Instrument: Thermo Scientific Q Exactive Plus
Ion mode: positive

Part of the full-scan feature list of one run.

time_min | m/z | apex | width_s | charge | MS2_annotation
6.19 | 415.254 | 7.5e6 | 4 | 1 |
6.20 | 432.280 | 4.6e7 | 4 | 1 |
6.20 | 302.150 | 4.5e6 | 10 | 1 |
6.30 | 114.091 | 1.6e7 | 4 | - |
6.32 | 446.260 | 7.2e6 | 3 | 1 |
6.44 | 114.091 | 1.6e7 | 10 | - |
6.46 | 303.170 | 8.2e6 | 3 | 1 |
6.46 | 86.097 | 4.2e6 | 4 | 1 |
6.48 | 476.306 | 3.7e7 | 4 | 1 |
6.48 | 459.280 | 7.0e6 | 4 | 1 |
6.49 | 372.223 | 1.1e7 | 4 | 1 | C15H34NO9+
6.60 | 303.170 | 5.9e6 | 3 | 1 | C17H23N2O3+
6.61 | 490.286 | 7.0e6 | 3 | 1 |
6.62 | 311.139 | 1.7e7 | 3 | 1 |
6.66 | 114.091 | 1.5e7 | 16 | - |
6.75 | 520.332 | 3.5e7 | 4 | 1 | undecaethylene glycol, C22H46O12 [M+NH4]+
6.76 | 503.306 | 5.8e6 | 4 | 1 |
6.86 | 416.249 | 1.1e7 | 4 | 1 |
6.88 | 114.091 | 1.4e7 | 10 | - |
6.88 | 534.311 | 6.4e6 | 3 | 1 |
6.90 | 323.160 | 1.2e7 | 7 | 1 |
7.00 | 564.359 | 3.3e7 | 4 | 1 | dodecaethylene glycol, C24H50O13 [M+NH4]+
7.00 | 547.332 | 5.5e6 | 4 | 1 |
7.07 | 114.091 | 1.3e7 | 8 | - |
7.07 | 207.149 | 8.6e6 | 4 | 1 |
7.12 | 578.338 | 5.0e6 | 11 | 1 |
7.18 | 460.275 | 9.9e6 | 4 | 1 |
7.22 | 608.385 | 2.5e7 | 4 | 1 | C26H58NO14+
7.22 | 114.091 | 1.3e7 | 6 | - |
7.22 | 296.183 | 6.1e6 | 4 | 2 |
7.22 | 591.358 | 4.6e6 | 3 | 1 |
7.22 | 217.122 | 4.5e6 | 4 | 2 |
7.34 | 622.364 | 4.5e6 | 10 | 1 |
7.42 | 652.411 | 1.9e7 | 4 | 1 |
7.42 | 335.222 | 1.8e7 | 4 | 2 |
7.42 | 326.709 | 1.3e7 | 4 | 2 |
7.42 | 318.196 | 9.8e6 | 4 | 2 |
7.45 | 504.301 | 9.6e6 | 4 | 1 |
7.55 | 114.091 | 1.3e7 | 48 | - |
7.55 | 307.165 | 4.2e6 | 5 | 1 |
7.61 | 357.236 | 3.0e7 | 4 | 2 |
7.61 | 348.723 | 1.7e7 | 4 | 2 |
7.61 | 340.209 | 1.2e7 | 4 | 2 |
7.61 | 696.437 | 1.1e7 | 4 | 1 |
7.70 | 548.327 | 8.5e6 | 4 | 1 |
7.73 | 311.139 | 1.4e7 | 4 | 1 |
7.73 | 364.225 | 6.4e6 | 9 | 2 |
7.78 | 379.249 | 3.4e7 | 3 | 2 |
7.78 | 370.735 | 2.0e7 | 3 | 2 |
7.78 | 362.222 | 1.4e7 | 3 | 2 |
7.78 | 740.463 | 6.7e6 | 3 | 1 |
7.88 | 386.238 | 6.2e6 | 10 | 2 |
7.93 | 592.353 | 7.3e6 | 3 | 1 |
7.94 | 392.748 | 2.0e7 | 4 | 2 |
7.94 | 384.235 | 1.1e7 | 4 | 2 |
7.96 | 401.262 | 3.7e7 | 4 | 2 |
7.96 | 784.489 | 5.4e6 | 4 | 1 |
7.97 | 146.060 | 8.8e6 | 6 | 1 |
8.06 | 408.251 | 6.9e6 | 9 | 2 |
8.06 | 360.165 | 4.5e6 | 4 | 1 |
8.10 | 423.275 | 3.8e7 | 4 | 2 |
8.10 | 414.761 | 1.9e7 | 4 | 2 |
8.10 | 406.248 | 1.1e7 | 4 | 2 |
8.13 | 636.379 | 7.8e6 | 3 | 1 |
8.22 | 430.264 | 7.7e6 | 9 | 2 |
8.24 | 445.288 | 3.5e7 | 4 | 2 |
8.25 | 436.775 | 1.8e7 | 4 | 2 |
8.25 | 428.261 | 9.8e6 | 4 | 2 |
8.32 | 680.406 | 5.0e6 | 4 | 1 |
8.36 | 452.278 | 6.6e6 | 9 | 2 |
8.38 | 467.301 | 3.5e7 | 4 | 2 |
8.38 | 458.788 | 1.6e7 | 4 | 2 |
8.38 | 450.275 | 8.2e6 | 4 | 2 |
8.38 | 404.191 | 6.3e6 | 6 | 1 |
8.45 | 252.143 | 4.3e6 | 4 | 2 |
8.50 | 489.314 | 3.0e7 | 4 | 2 |
8.50 | 480.801 | 1.6e7 | 4 | 2 |
8.50 | 472.287 | 8.4e6 | 4 | 2 |
8.50 | 474.290 | 7.5e6 | 8 | 2 |
8.50 | 371.233 | 7.3e6 | 4 | 2 |
8.53 | 114.091 | 1.1e7 | 10 | - |
8.54 | 98.984 | 7.3e6 | 3 | - |
8.56 | 155.047 | 7.7e6 | 4 | 1 |
8.58 | 183.078 | 8.1e7 | 5 | 1 |
8.61 | 468.249 | 4.9e6 | 4 | 1 |
8.62 | 496.303 | 6.9e6 | 8 | 2 |
8.64 | 511.327 | 2.5e7 | 4 | 2 |
8.64 | 502.814 | 1.4e7 | 4 | 2 |
8.64 | 494.301 | 8.0e6 | 4 | 2 |
8.64 | 448.217 | 7.8e6 | 5 | 1 |
8.66 | 393.246 | 1.0e7 | 4 | 2 |
8.66 | 384.733 | 4.2e6 | 4 | 2 |
8.68 | 408.165 | 7.4e6 | 4 | 1 |
8.68 | 373.128 | 4.6e6 | 4 | 1 |
8.69 | 417.180 | 6.4e6 | 4 | 1 |
8.74 | 533.340 | 3.0e7 | 3 | 2 |
8.74 | 319.165 | 1.8e7 | 4 | 1 |
8.74 | 524.826 | 1.3e7 | 3 | 2 |
8.74 | 516.313 | 7.5e6 | 3 | 2 |
8.74 | 518.316 | 7.1e6 | 8 | 2 |
8.74 | 468.249 | 4.6e6 | 4 | 1 |
8.77 | 303.170 | 4.9e6 | 6 | 1 | C17H23N2O3+
8.81 | 415.259 | 9.5e6 | 4 | 2 |
8.81 | 406.746 | 4.8e6 | 4 | 2 |
8.85 | 538.326 | 6.3e6 | 4 | 2 |
8.85 | 540.329 | 6.2e6 | 7 | 2 |
8.86 | 555.353 | 2.3e7 | 4 | 2 |
8.86 | 546.839 | 1.0e7 | 4 | 2 |
8.86 | 492.243 | 7.9e6 | 4 | 1 |
8.86 | 408.165 | 7.8e6 | 4 | 1 |
8.93 | 114.091 | 1.1e7 | 12 | - |
8.96 | 577.366 | 2.1e7 | 4 | 2 |
8.96 | 437.272 | 1.1e7 | 4 | 2 |
8.96 | 568.853 | 9.2e6 | 4 | 2 |
8.96 | 560.340 | 5.4e6 | 4 | 2 |
8.96 | 428.759 | 5.3e6 | 4 | 2 |
8.97 | 562.343 | 5.9e6 | 7 | 2 |
8.98 | 418.212 | 5.0e6 | 4 | 1 |
9.04 | 319.165 | 1.4e7 | 4 | 1 |
9.06 | 599.379 | 1.8e7 | 3 | 2 |
9.06 | 590.866 | 7.7e6 | 3 | 2 |
9.06 | 536.270 | 7.1e6 | 5 | 1 |
9.06 | 582.353 | 4.2e6 | 3 | 2 |
9.08 | 584.356 | 5.2e6 | 7 | 2 |
9.09 | 459.285 | 1.1e7 | 4 | 2 |
9.09 | 450.772 | 4.7e6 | 4 | 2 |
9.16 | 621.392 | 1.1e7 | 3 | 2 |
9.16 | 420.273 | 8.4e6 | 3 | 3 |
9.16 | 612.879 | 5.3e6 | 3 | 2 |
9.16 | 321.181 | 4.8e6 | 4 | 1 | C17H25N2O4+
9.21 | 481.298 | 1.0e7 | 3 | 2 |
9.21 | 472.785 | 4.5e6 | 4 | 2 |
9.24 | 253.151 | 9.4e6 | 3 | 2 |
9.24 | 580.296 | 6.3e6 | 5 | 1 |
9.25 | 434.949 | 1.3e7 | 3 | 3 |
9.25 | 643.405 | 8.6e6 | 3 | 2 |
9.25 | 429.273 | 4.8e6 | 3 | 3 |
9.25 | 423.598 | 4.7e6 | 3 | 3 |
9.33 | 503.311 | 1.1e7 | 4 | 2 |
9.33 | 494.798 | 5.0e6 | 4 | 2 |
9.35 | 449.624 | 1.5e7 | 4 | 3 |
9.35 | 665.418 | 7.1e6 | 4 | 2 |
9.35 | 438.273 | 6.4e6 | 4 | 3 |
9.35 | 443.948 | 5.9e6 | 4 | 3 |
9.35 | 432.597 | 4.2e6 | 4 | 3 |
9.37 | 389.123 | 6.3e6 | 4 | 1 |
9.37 | 406.149 | 5.6e6 | 5 | 1 |
9.39 | 114.091 | 1.0e7 | 22 | - |
9.40 | 624.322 | 6.7e6 | 4 | 1 |
9.42 | 593.331 | 1.1e8 | 7 | 1 |
9.42 | 464.299 | 1.5e7 | 3 | 3 |
9.42 | 452.948 | 8.4e6 | 3 | 3 |
9.42 | 458.624 | 7.6e6 | 3 | 3 |
9.42 | 447.273 | 5.8e6 | 3 | 3 |
9.42 | 687.431 | 5.4e6 | 3 | 2 |
9.44 | 525.324 | 1.1e7 | 4 | 2 |
9.44 | 516.811 | 5.0e6 | 4 | 2 |
9.45 | 454.284 | 4.5e6 | 6 | 3 |
9.49 | 591.317 | 3.3e8 | 6 | 1 |
9.50 | 478.974 | 1.8e7 | 3 | 3 |
9.50 | 467.623 | 8.4e6 | 3 | 3 |
9.50 | 473.299 | 8.3e6 | 3 | 3 |
9.50 | 461.948 | 6.5e6 | 3 | 3 |
9.50 | 709.444 | 5.2e6 | 3 | 2 |
9.52 | 595.348 | 1.9e7 | 3 | 1 |
9.53 | 468.959 | 4.4e6 | 7 | 3 |
9.54 | 547.337 | 9.4e6 | 4 | 2 |
9.54 | 668.348 | 5.7e6 | 5 | 1 | C30H54NO15+
9.54 | 538.824 | 4.3e6 | 3 | 2 |
9.58 | 493.650 | 1.4e7 | 4 | 3 |
9.58 | 114.091 | 1.0e7 | 80 | - |
9.58 | 482.299 | 6.6e6 | 4 | 3 |
9.58 | 487.974 | 6.1e6 | 4 | 3 |
9.58 | 476.624 | 5.1e6 | 3 | 3 |
9.61 | 483.634 | 4.4e6 | 6 | 3 |
9.65 | 569.350 | 6.7e6 | 4 | 2 |
9.65 | 496.974 | 6.0e6 | 4 | 3 |
9.65 | 502.650 | 5.5e6 | 4 | 3 |
9.65 | 491.299 | 4.5e6 | 4 | 3 |
9.66 | 508.325 | 1.2e7 | 4 | 3 |
9.68 | 712.374 | 4.4e6 | 4 | 1 | C32H58NO16+
9.73 | 523.000 | 1.4e7 | 3 | 3 |
9.73 | 591.363 | 7.1e6 | 4 | 2 |
9.73 | 511.650 | 6.3e6 | 3 | 3 |
9.73 | 517.325 | 6.2e6 | 3 | 3 |
9.73 | 505.974 | 4.6e6 | 3 | 3 |
9.80 | 537.676 | 1.2e7 | 3 | 3 |
9.80 | 526.325 | 5.9e6 | 3 | 3 |
9.80 | 532.000 | 5.6e6 | 3 | 3 |
9.80 | 520.650 | 4.4e6 | 3 | 3 |
9.82 | 613.377 | 6.0e6 | 4 | 2 |
9.86 | 552.351 | 1.2e7 | 3 | 3 |
9.86 | 541.000 | 4.9e6 | 3 | 3 |
9.86 | 546.676 | 4.9e6 | 3 | 3 |
9.92 | 635.389 | 4.9e6 | 4 | 2 |
9.93 | 567.027 | 1.1e7 | 3 | 3 |
9.93 | 561.351 | 5.2e6 | 3 | 3 |
9.93 | 555.676 | 4.7e6 | 4 | 3 |
10.00 | 581.702 | 9.5e6 | 4 | 3 |
10.05 | 596.377 | 8.7e6 | 3 | 3 |
